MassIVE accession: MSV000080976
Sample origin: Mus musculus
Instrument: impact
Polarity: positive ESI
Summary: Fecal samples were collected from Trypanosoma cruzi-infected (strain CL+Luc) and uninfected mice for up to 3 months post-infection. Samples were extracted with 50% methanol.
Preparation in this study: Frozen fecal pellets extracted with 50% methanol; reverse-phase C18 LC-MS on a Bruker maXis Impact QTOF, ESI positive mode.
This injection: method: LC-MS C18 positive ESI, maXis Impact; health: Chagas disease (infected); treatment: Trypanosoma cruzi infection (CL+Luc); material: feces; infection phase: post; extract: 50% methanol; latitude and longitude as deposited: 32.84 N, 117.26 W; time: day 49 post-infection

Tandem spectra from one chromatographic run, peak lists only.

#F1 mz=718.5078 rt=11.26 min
vs [>50%] | 447.2954 117.0967 438.2926 679.4616 505.3390 389.2555 175.1380 563.3795 467.3117 409.2715 621.4213 525.3547 496.3330 186.1295
s [15-50%] | 380.2508 108.0923 233.1792 157.1277

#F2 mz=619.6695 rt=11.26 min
vs [>50%] | 619.6673
m [4-15%] | 617.4152 409.2672 617.9131 467.3120 525.8503 117.0956 438.2933 577.3821 380.2457 490.3129 374.2336 438.7927
w [<4%] | 447.2894 460.2969 519.3358 410.2694 374.7381

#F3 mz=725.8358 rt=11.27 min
vs [>50%] | 725.8358
m [4-15%] | 467.3133 438.2921 409.2707 447.2961 496.3334 679.4634 621.4207 505.3367 380.2506 525.3542 389.2549 563.3799 554.3747 117.0968 496.8350 467.8137 438.7928

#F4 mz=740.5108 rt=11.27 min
vs [>50%] | 740.5118
m [4-15%] | 737.5052 460.3070 447.2963 438.2930 489.3239 431.2838 467.3118 117.0972 409.2716 518.3467 679.4626 433.2813 496.3339
w [<4%] | 621.4199 402.2633 505.3379 723.4912

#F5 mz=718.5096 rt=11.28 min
vs [>50%] | 447.2957 117.0971 505.3387 679.4625 467.3136 438.2914 563.3795 621.4210 175.1383 389.2551 409.2708 496.3350 233.1796 525.3546
s [15-50%] | 380.2504 157.1273 554.3747 186.1291

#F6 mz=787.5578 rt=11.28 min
vs [>50%] | 117.0966 175.1380 740.1736 740.5126 504.3316 496.3325 417.2681 475.3096 389.2525 446.2898 562.3712 405.2534
s [15-50%] | 505.3353 467.3134 737.5023 447.2969 409.2721 99.0869

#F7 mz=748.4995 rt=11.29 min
vs [>50%] | 725.8351 725.5016 726.1703
s [15-50%] | 726.5031
m [4-15%] | 726.8392 744.8389 727.1678 745.5165
w [<4%] | 745.1796

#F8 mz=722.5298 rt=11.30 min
vs [>50%] | 438.2907 467.3114 447.2942 409.2701 496.3320 679.4601 505.3358 621.4201 563.3770 389.2539 525.3528 380.2496 117.0965 554.3755
s [15-50%] | 467.8130 175.1375 438.7924 496.8335

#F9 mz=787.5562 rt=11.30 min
vs [>50%] | 117.0971 175.1371 99.0868 446.2892 504.3275 417.2664 533.3497 505.3365 740.5097 157.1289 438.2885 737.5011 388.2455 562.3677 475.3082 740.1827 621.4151 525.3546

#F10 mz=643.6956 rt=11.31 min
vs [>50%] | 641.4256 640.4132 641.6813 540.3559 417.2686 640.9169
s [15-50%] | 482.3181 133.0908 641.9326 424.2763 410.2590 497.3272 518.3453 475.3133 419.2668 533.3560 526.3431 468.3064

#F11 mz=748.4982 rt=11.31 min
vs [>50%] | 725.8346 725.4993 726.1698
s [15-50%] | 726.5034 726.8363
m [4-15%] | 744.8425 745.1753 727.1708 745.5134

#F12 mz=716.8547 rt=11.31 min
vs [>50%] | 714.9783 714.7264 714.4786 447.2952 467.3120 175.1375 117.0964 715.2309
s [15-50%] | 438.2914 389.2539 505.3362 409.2701 679.4597 525.3525 563.3806 157.1277 621.4175 496.3328

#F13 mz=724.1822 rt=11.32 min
vs [>50%] | 467.3114 438.2902 679.4593 447.2951 505.3365 621.4197 496.3327 409.2695 563.3776 389.2530 117.0966 525.3537 380.2496
s [15-50%] | 175.1382 554.3741 467.8125 496.8339 438.7921

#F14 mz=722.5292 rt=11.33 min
vs [>50%] | 438.2910 467.3114 496.3322 409.2694 679.4615 447.2951 505.3366 563.3784 525.3537 621.4200 389.2528 380.2493 117.0965
s [15-50%] | 554.3734 175.1378 438.7936 467.8143 525.8563

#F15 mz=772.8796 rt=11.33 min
vs [>50%] | 725.8331 725.4995 726.1712 117.0969
s [15-50%] | 175.1380 467.3098 726.5027 482.3160 424.2744 438.2903 511.3372 409.2681 226.9550 233.1782 157.1264 621.4153 767.5130 186.1277

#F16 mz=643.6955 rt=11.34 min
vs [>50%] | 641.4280 640.9099 640.4097 438.2856 562.3688 526.3405 482.8178 417.2637 409.2649 157.1262
s [15-50%] | 389.2498 519.3391 405.2510 475.3022 447.2966 570.3666 512.3306 446.2887

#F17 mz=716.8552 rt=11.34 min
vs [>50%] | 714.7283 714.9801 714.4777 117.0968 438.2905 715.2312 447.2946 505.3381 467.3103
s [15-50%] | 409.2716 175.1384 389.2524 496.3327 621.4222 563.3765 679.4605 157.1273 380.2484

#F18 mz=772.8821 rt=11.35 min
vs [>50%] | 725.8361 725.4968 726.1718 117.0964 482.3160
s [15-50%] | 737.5024 175.1375 447.2954 496.3294 453.2992 505.3374 467.3119 419.2628 511.3373 99.0866 424.2773 395.2560 679.4628

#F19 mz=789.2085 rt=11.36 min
vs [>50%] | 789.2097
m [4-15%] | 475.3083 446.2884 117.0962 447.2943 504.3286 389.2527 467.3114 438.2963 409.2685 533.3516
w [<4%] | 417.2665 695.4532 380.2505 233.1792 496.3311 563.3776 679.4640

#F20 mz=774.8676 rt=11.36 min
vs [>50%] | 774.8673
m [4-15%] | 725.8323 725.5009 726.1691 482.3165 453.2970 467.3135 496.3337 117.0957 726.5050 511.3394 424.2759 395.2541 438.2868 447.2939 477.3080 409.2691 380.2504

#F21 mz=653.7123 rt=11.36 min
vs [>50%] | 438.2897 467.3088 554.3801 489.3226 634.4340 447.2808 409.2673 431.2839 389.2472 525.3555 496.3282 177.1194 402.2625 438.7949 534.3422 583.4012 547.3625 621.4097

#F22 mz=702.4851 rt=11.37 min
vs [>50%] | 226.9567 117.0969
s [15-50%] | 700.4718 700.2190 698.9535 175.1388 699.9652 438.2933 158.9693 447.2909 679.4626 621.4064 699.4643 89.0652 99.0879 467.3136 313.2018 389.2503

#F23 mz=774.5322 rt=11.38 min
vs [>50%] | 774.5328
m [4-15%] | 725.8320 725.5000 726.1719 453.2965 467.3127 438.2929 117.0971 737.5038 482.3150 409.2701 511.3390 447.2962 424.2773
w [<4%] | 540.3577 99.0870 679.4628 395.2547

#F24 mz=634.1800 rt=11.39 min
vs [>50%] | 634.1783
s [15-50%] | 226.9554
m [4-15%] | 631.4094 158.9698 475.3077 630.6740 482.3251
w [<4%] | 438.2893 90.9844 490.3131 467.3192 496.3374 519.3286 389.2588 632.4334 447.2945 453.2964 403.2554

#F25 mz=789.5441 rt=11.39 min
vs [>50%] | 789.5427
m [4-15%] | 117.0973 446.2880 475.3099 409.2692 504.3310 496.3335 725.8326 467.3096 438.2916 505.3381 533.3509 417.2672 562.3737 591.3961 380.2483 679.4669 726.1681

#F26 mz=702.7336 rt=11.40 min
vs [>50%] | 226.9565 702.7309
s [15-50%] | 117.0973 447.2911 700.4686 699.4685 175.1390 700.2213 512.3340 233.1794 525.3573 133.0905 699.9675 467.3083 177.1200 432.2747 627.4242 425.2701

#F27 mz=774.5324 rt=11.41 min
vs [>50%] | 774.5327
m [4-15%] | 725.8347 453.2950 482.3155 725.4991 424.2755 467.3132 438.2901 409.2682 726.1669 511.3387 117.0959
w [<4%] | 505.3362 767.5120 447.2920 737.5024 496.3333 525.3530

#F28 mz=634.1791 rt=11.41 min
vs [>50%] | 634.1779
m [4-15%] | 226.9551 158.9709 518.3481 632.4204
w [<4%] | 417.2671 409.2709 511.3349 631.4091 569.3781 467.3060 526.3508 533.3476 525.3534 186.1299 489.3336 438.2855 461.2940

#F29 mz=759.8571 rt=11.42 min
vs [>50%] | 759.8569
m [4-15%] | 489.3235 431.2838 460.3063 467.3109 409.2677 438.2888 679.4619 117.0968 518.3467 525.3553 740.5071 402.2601 547.3602 737.5029 518.8508 525.8586 621.4210

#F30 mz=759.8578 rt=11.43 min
vs [>50%] | 759.8586
m [4-15%] | 438.2927 460.3039 467.3113 431.2835 496.3339 402.2630 409.2714 489.3233 117.0960 447.2939 433.2815 157.1272 737.4995 505.3376 99.0873
w [<4%] | 175.1372 563.3758

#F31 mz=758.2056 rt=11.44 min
vs [>50%] | 117.0959 447.2967 157.1281 518.3445 467.3133 389.2528 175.1395 489.3222 496.3312 409.2708 460.3068 233.1793 563.3766 737.4996 375.2366 491.3206 433.2791
s [15-50%] | 438.2923

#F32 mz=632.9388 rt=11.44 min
vs [>50%] | 226.9564
s [15-50%] | 158.9687 631.4044 438.2898 489.3266 90.9834 431.2843 402.2631 519.3377 525.3503 460.3055 410.2553 554.3768 490.3176 525.8608 453.3006 467.3141 461.2950

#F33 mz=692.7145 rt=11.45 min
vs [>50%] | 692.7160
m [4-15%] | 226.9547 117.0957 497.3268 475.3094 584.3896 410.2632 431.2811 175.1366 569.3832 562.3736 453.2957 409.2703 525.3497 446.2866 115.0816 563.3694 133.0930

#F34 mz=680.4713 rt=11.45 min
vs [>50%] | 678.2083 678.4551 677.4100 677.9595
s [15-50%] | 678.7108 680.4696 117.0976 417.2671 677.2121 591.3879 577.3798 548.3508 526.8491 540.3560 151.0909 563.3755 504.3247 439.2809

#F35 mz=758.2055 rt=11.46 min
vs [>50%] | 117.0964 175.1378 460.3037 467.3118 447.2956 409.2689 489.3224 402.2632 496.3336 438.2919 737.5040 433.2791 679.4614 431.2809 518.3470 491.3231 723.4910 505.3360

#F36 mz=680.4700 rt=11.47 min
vs [>50%] | 677.4073 678.4523 678.2047 677.9554 677.4561 680.4698
s [15-50%] | 117.0976 439.2832 504.3283 391.2334 540.3633 678.7042 99.0866 555.3678 623.4008 417.2704 468.3078 453.2977

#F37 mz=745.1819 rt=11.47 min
vs [>50%] | 745.1819
s [15-50%] | 725.8347 725.5005 726.1699
m [4-15%] | 467.3135 409.2712 438.2919 447.2966 737.5052 496.3320 525.3521 380.2483 726.5055 679.4614 505.3376 554.3742 389.2530 186.1293

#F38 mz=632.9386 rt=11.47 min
vs [>50%] | 226.9551
s [15-50%] | 631.4106 158.9702 432.2733 409.2731 554.3770 577.3759 525.8589 467.8139 431.2868 525.3583 547.3653 519.3331 90.9833 496.3362 380.2468 554.8724 438.7911

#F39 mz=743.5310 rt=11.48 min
vs [>50%] | 740.5099 740.8450 725.4987 725.8381 740.1747
s [15-50%] | 467.3119 496.3350 679.4622 737.5045 438.2921 447.2975 741.1794 409.2715 505.3376 563.3790 621.4199 389.2547 117.0968

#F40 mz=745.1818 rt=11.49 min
vs [>50%] | 745.1837
s [15-50%] | 725.8351
m [4-15%] | 725.5019 438.2919 409.2711 726.1705 467.3124 496.3351 737.5052 447.2962 117.0970 679.4622 525.3527 389.2537 621.4208 505.3381 467.8146 563.3790

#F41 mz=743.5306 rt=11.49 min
vs [>50%] | 740.5068 725.5017 740.1789 409.2703 447.2952 438.2919 725.8359 467.3133
s [15-50%] | 496.3330 740.8434 505.3377 525.3546 679.4631 621.4201 563.3799 737.5043 389.2559 117.0966

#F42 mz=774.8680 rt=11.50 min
vs [>50%] | 774.8694
m [4-15%] | 569.3792 117.0972 438.2921 511.3408 453.2960 467.3119 725.8365 525.3536 395.2581 409.2702 447.2962 482.3195 424.2737 505.3374 679.4645 737.5071 380.2513

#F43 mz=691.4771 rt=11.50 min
vs [>50%] | 691.4724 226.9573 233.1794 175.1382 489.3232 689.4479 117.0979
s [15-50%] | 670.9617 554.8828 689.2094 555.3770 438.2877 87.0488 671.2007 577.3770 409.2672 99.0869 621.4181

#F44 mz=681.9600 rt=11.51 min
vs [>50%] | 681.9622
m [4-15%] | 117.0954 679.4603 511.3362 678.4575 577.3746 468.3014 417.2670 548.3566 504.3304 482.3159 554.3721 562.3725 367.2293 432.2761 439.2885 584.3889 388.2491

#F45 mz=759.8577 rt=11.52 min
vs [>50%] | 759.8579
m [4-15%] | 431.2838 489.3253 402.2627 460.3030 467.3103 438.2918 496.3324 447.2961 547.3669 117.0964 409.2691 737.5043
w [<4%] | 518.3470 175.1384 433.2803 679.4608 525.3533

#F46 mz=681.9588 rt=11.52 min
vs [>50%] | 681.9608
m [4-15%] | 679.4532 117.0962 453.2961 133.0913 490.3137 439.2817 598.3969 562.3652 526.3518 497.3258
w [<4%] | 518.3429 584.3851 482.3155 417.2705 570.3778 446.2835 461.2973

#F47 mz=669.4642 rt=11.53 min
vs [>50%] | 666.2057 666.4605 667.4537 226.9558 667.2014 665.9580 666.7115 666.9476
s [15-50%] | 667.6996 158.9689 533.3527 497.3210 461.2954 117.0972 667.7826 417.2657 446.2831 395.2526

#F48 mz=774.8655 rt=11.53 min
vs [>50%] | 774.8672
m [4-15%] | 117.0975 511.3381 482.3165 419.2627 725.8358 99.0864 496.3319 505.3338 453.2951 737.5090 540.3587 482.8193 725.5009 395.2529 467.3101 186.1296 489.3269

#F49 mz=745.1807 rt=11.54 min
vs [>50%] | 745.1808
m [4-15%] | 467.3114 438.2896 496.3322 409.2700 525.3519 447.2932 505.3345 679.4604 737.5009 467.8135 117.0966 380.2487 563.3782 389.2524 554.3726 621.4183 438.7932

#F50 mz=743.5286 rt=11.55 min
vs [>50%] | 467.3105 496.3313 438.2892 679.4609 447.2938 389.2531 737.5010 525.3539 409.2697 505.3376 380.2485 563.3784 117.0965 621.4181 554.3730 740.4990
s [15-50%] | 175.1375 467.8129

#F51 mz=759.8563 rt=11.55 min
vs [>50%] | 759.8560
m [4-15%] | 496.3310 117.0964 409.2695 518.3453 438.2892 467.3105 489.3253 431.2811 402.2623 460.3033 679.4617 447.2939
w [<4%] | 525.3547 175.1380 737.5024 723.4858 505.3348

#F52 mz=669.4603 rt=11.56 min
vs [>50%] | 666.4572 666.2097 667.4486 666.7080 667.1954 665.9565 226.9550
s [15-50%] | 666.9604 504.3245 158.9692 388.2415 446.2893 475.3049 417.2660 461.2962 562.3694 548.3588 460.3019

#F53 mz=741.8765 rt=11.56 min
vs [>50%] | 467.3106 438.2900 409.2693 496.3329 679.4605 737.5006 525.3527 447.2941 554.3732 621.4188 505.3350 389.2538 117.0961 380.2492
s [15-50%] | 563.3773 467.8125 175.1379 438.7915

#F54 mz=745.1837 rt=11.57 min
vs [>50%] | 745.1838
m [4-15%] | 438.2928 467.3130 496.3344 409.2710 447.2962 737.5065 525.3552 679.4635 505.3378 621.4216 389.2556 563.3792 554.3768 380.2507 117.0966 438.7939 467.8152

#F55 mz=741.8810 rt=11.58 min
vs [>50%] | 467.3120 438.2916 496.3342 409.2715 737.5046 447.2964 525.3547 679.4619 505.3386 380.2505 563.3807 621.4190 554.3757 117.0970 389.2536
s [15-50%] | 467.8140 583.3975 175.1375

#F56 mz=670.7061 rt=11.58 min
vs [>50%] | 670.7034
m [4-15%] | 540.3611 525.3580 410.2591
w [<4%] | 446.2924 424.2748 475.3081 591.3931 504.3370 667.4510 117.0959 467.3056 577.3881 621.4159 511.3321 453.2965 598.3937 468.3079

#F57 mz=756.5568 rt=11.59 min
vs [>50%] | 460.3040 431.2843 496.3337 518.3486 547.3674 117.0967 438.2908 679.4626 409.2708 467.3158 489.3270 402.2617 525.3539 737.5049 375.2388 723.4911 433.2824 186.1299

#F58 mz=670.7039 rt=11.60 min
vs [>50%] | 670.7041
w [<4%] | 667.4388 417.2685 446.2871 489.3217 117.0971 504.3307 175.1389 467.3126 133.0895 540.3540 497.3286 511.3389 598.3998 526.3499 475.3100 482.3193 621.4160

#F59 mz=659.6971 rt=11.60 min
vs [>50%] | 659.6970
m [4-15%] | 656.4443 656.1918 424.2763 562.3743 482.3181 226.9546 417.2690 410.2610 504.3325
w [<4%] | 584.3911 446.2914 656.9447 511.3408 554.8700 439.2794 117.0948 172.1142

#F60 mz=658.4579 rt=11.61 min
vs [>50%] | 656.1887 656.6892 656.4375 410.2629 655.9398 482.3154 395.2553 388.2462 417.2688 475.3158 569.3795 366.2320 525.3524 175.1369
s [15-50%] | 504.3305 133.0889 511.3387 389.2530

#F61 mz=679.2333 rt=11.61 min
vs [>50%] | 677.4083 659.9428 659.6973
s [15-50%] | 496.3340 467.3148 525.3536 117.0965 583.3978 409.2685 460.2990 133.0924 659.4449 554.3802 447.2861 438.2900 489.3243 468.2976 505.3396

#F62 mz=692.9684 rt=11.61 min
vs [>50%] | 692.9687
s [15-50%] | 467.3124 438.2957 117.0972
m [4-15%] | 554.3754 226.9561 409.2757 583.3935 525.3579 669.4009 216.9278 690.4621 621.4189 525.8599 175.1396 505.3377 641.4280 496.3329

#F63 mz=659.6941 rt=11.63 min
vs [>50%] | 659.6958
m [4-15%] | 475.3077 446.2902
w [<4%] | 504.3305 511.3317 395.2511 496.3385 562.3689 482.3130 591.3897 117.0949 637.4154 226.9552 518.3488 453.2933 359.2208 511.8374 405.2509

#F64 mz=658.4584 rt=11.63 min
vs [>50%] | 655.9409 453.2963 511.3370 656.4415 533.3492 656.1834 526.3446 388.2471 417.2648 475.3014 482.3153 540.3613 598.4052 431.2830 424.2771 525.3495 584.3853 381.2386

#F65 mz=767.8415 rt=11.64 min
vs [>50%] | 745.1807 744.8474 745.5164
s [15-50%] | 745.8513 746.1850
m [4-15%] | 764.1879 764.5229 746.5157 226.9544 764.8515

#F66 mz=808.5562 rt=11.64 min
vs [>50%] | 808.5563
m [4-15%] | 759.8547 759.5242 496.3367 760.1927 417.2697 504.3300 175.1379 475.3082 157.1275 745.1830 117.0977 533.3514 795.5458 753.5006
w [<4%] | 438.2901 679.4628 409.2719

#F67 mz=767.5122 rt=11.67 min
vs [>50%] | 745.1821 744.8481 745.5170
s [15-50%] | 745.8506 746.1874
m [4-15%] | 764.1876 764.5254 764.8604 763.8468 746.5176 226.9551
w [<4%] | 765.1885

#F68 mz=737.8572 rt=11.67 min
vs [>50%] | 447.2956 438.2920 467.3132 117.0963 496.3323 175.1378 679.4612 621.4217 505.3375 409.2703 563.3788 389.2542
s [15-50%] | 525.3542 233.1786 186.1289 380.2487 554.3792 99.0864

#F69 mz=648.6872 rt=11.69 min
vs [>50%] | 648.6862
m [4-15%] | 646.4299 645.1833 646.9316 417.2671 226.9562 475.3102 482.3160 467.3134
w [<4%] | 562.3704 453.7977 461.2914 453.2918 533.3480 424.2737 395.2507 388.7422 475.8055

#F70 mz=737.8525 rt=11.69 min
vs [>50%] | 467.3090 409.2676 438.2911 117.0958 447.2949 563.3746 679.4564 505.3352 496.3334 621.4163 525.3521 389.2531 175.1375 554.3718
s [15-50%] | 233.1773 186.1287 380.2478 467.8105

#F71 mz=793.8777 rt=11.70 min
vs [>50%] | 793.8766
s [15-50%] | 745.1800 744.8432
m [4-15%] | 745.5113 745.8474 117.0958 482.3157 453.2953 511.3375 467.3109 409.2705 540.3553
w [<4%] | 424.2744 438.2881 569.3773 737.4987 447.2922 525.3506

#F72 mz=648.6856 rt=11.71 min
vs [>50%] | 648.6857
m [4-15%] | 646.4289 518.3375 431.2850
w [<4%] | 482.3142 645.1797 511.3366 467.3075 645.6826 554.3660 504.3331 432.2764 646.9259 424.2692 446.2837 475.3061 645.4245 438.2847

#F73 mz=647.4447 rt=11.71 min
vs [>50%] | 424.2737 446.2879 475.3001 540.3527 569.3813 504.3281 175.1370 389.2473 645.1863 482.3108 117.0949 409.2627 432.2683 496.8216 395.2554 417.2638 461.2989 606.4024

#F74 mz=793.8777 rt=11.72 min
vs [>50%] | 793.8771
s [15-50%] | 745.1795 744.8461
m [4-15%] | 745.5129 745.8468 453.2980 482.3102 467.3093 540.3547 511.3350 525.3492 496.3276 424.2732 438.2895
w [<4%] | 438.7910 409.2698 737.5010 679.4561
